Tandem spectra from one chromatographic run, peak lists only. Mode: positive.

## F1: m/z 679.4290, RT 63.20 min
| m/z | rel. int. |
|---|---|
| 123.118 | 4 |
| 184.073 | 6 |
| 264.268 | 10 |
| 282.279 | 15 |
| 292.298 | 5 |
| 300.289 | 11 |
| 310.310 | 4 |
| 328.319 | 6 |
| 455.181 | 13 |
| 511.243 | 100 |
| 567.302 | 6 |
| 660.665 | 4 |
| 661.683 | 4 |

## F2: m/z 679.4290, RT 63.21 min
| m/z | rel. int. |
|---|---|
| 567.450 | 30 |
| 623.502 | 100 |
| 624.200 | 5 |
| 660.877 | 6 |
| 661.846 | 5 |

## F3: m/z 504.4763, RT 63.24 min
| m/z | rel. int. |
|---|---|
| 124.930 | 6 |
| 135.130 | 11 |
| 446.719 | 5 |
| 485.719 | 31 |
| 486.805 | 100 |

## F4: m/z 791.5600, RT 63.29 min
| m/z | rel. int. |
|---|---|
| 184.135 | 11 |
| 605.797 | 10 |
| 606.808 | 100 |
| 774.026 | 5 |

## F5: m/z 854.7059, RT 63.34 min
| m/z | rel. int. |
|---|---|
| 184.073 | 100 |
| 185.076 | 8 |
| 670.609 | 5 |
| 671.614 | 46 |
| 795.607 | 28 |

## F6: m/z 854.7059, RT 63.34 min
| m/z | rel. int. |
|---|---|
| 184.144 | 6 |
| 713.986 | 10 |
| 742.922 | 5 |
| 794.923 | 14 |
| 795.911 | 100 |
| 837.035 | 16 |

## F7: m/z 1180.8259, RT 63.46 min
| m/z | rel. int. |
|---|---|
| 511.583 | 43 |
| 620.865 | 58 |
| 694.817 | 49 |
| 739.332 | 45 |
| 795.886 | 47 |
| 898.942 | 37 |
| 916.944 | 66 |
| 945.853 | 40 |
| 964.735 | 55 |
| 997.864 | 57 |
| 1118.435 | 53 |
| 1122.572 | 41 |
| 1163.206 | 100 |
| 1164.312 | 57 |

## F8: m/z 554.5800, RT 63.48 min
| m/z | rel. int. |
|---|---|
| 95.085 | 2 |
| 97.101 | 2 |
| 186.788 | 2 |
| 201.127 | 38 |
| 219.137 | 4 |
| 255.231 | 2 |
| 272.297 | 2 |
| 291.118 | 2 |
| 313.787 | 2 |
| 499.334 | 3 |
| 554.583 | 100 |

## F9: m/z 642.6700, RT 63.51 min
| m/z | rel. int. |
|---|---|
| 297.335 | 9 |
| 353.397 | 17 |
| 412.415 | 10 |
| 413.418 | 26 |
| 414.421 | 17 |
| 427.434 | 13 |
| 483.496 | 28 |
| 484.499 | 33 |
| 497.512 | 10 |
| 498.514 | 10 |
| 582.609 | 10 |
| 596.625 | 12 |
| 624.656 | 28 |
| 642.669 | 100 |

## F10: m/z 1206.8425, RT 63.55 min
| m/z | rel. int. |
|---|---|
| 566.765 | 14 |
| 594.752 | 13 |
| 890.870 | 10 |
| 983.206 | 11 |
| 1043.162 | 22 |
| 1044.132 | 40 |
| 1045.159 | 100 |
| 1047.117 | 12 |
| 1094.336 | 10 |
| 1109.158 | 9 |
| 1149.264 | 15 |
| 1150.938 | 10 |
| 1175.613 | 11 |
| 1189.447 | 35 |

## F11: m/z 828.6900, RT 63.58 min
| m/z | rel. int. |
|---|---|
| 184.200 | 100 |
| 185.149 | 20 |
| 643.896 | 15 |
| 667.048 | 8 |
| 687.108 | 11 |
| 687.921 | 49 |
| 716.853 | 5 |
| 741.812 | 4 |
| 810.267 | 6 |
| 811.026 | 54 |
| 812.170 | 6 |

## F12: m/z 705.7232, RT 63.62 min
| m/z | rel. int. |
|---|---|
| 184.115 | 31 |
| 365.436 | 10 |
| 393.455 | 6 |
| 579.545 | 9 |
| 645.882 | 13 |
| 647.817 | 12 |
| 649.687 | 33 |
| 659.125 | 6 |
| 659.906 | 6 |
| 669.984 | 11 |
| 673.956 | 19 |
| 686.939 | 47 |
| 687.907 | 100 |
| 688.885 | 15 |

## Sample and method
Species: Homo sapiens
Acquired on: LTQ Orbitrap Velos
Material: primary human airway epithelial cells
Time: 24 h
Method: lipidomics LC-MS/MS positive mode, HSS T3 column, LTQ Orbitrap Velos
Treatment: icMERS-CoV infection
Data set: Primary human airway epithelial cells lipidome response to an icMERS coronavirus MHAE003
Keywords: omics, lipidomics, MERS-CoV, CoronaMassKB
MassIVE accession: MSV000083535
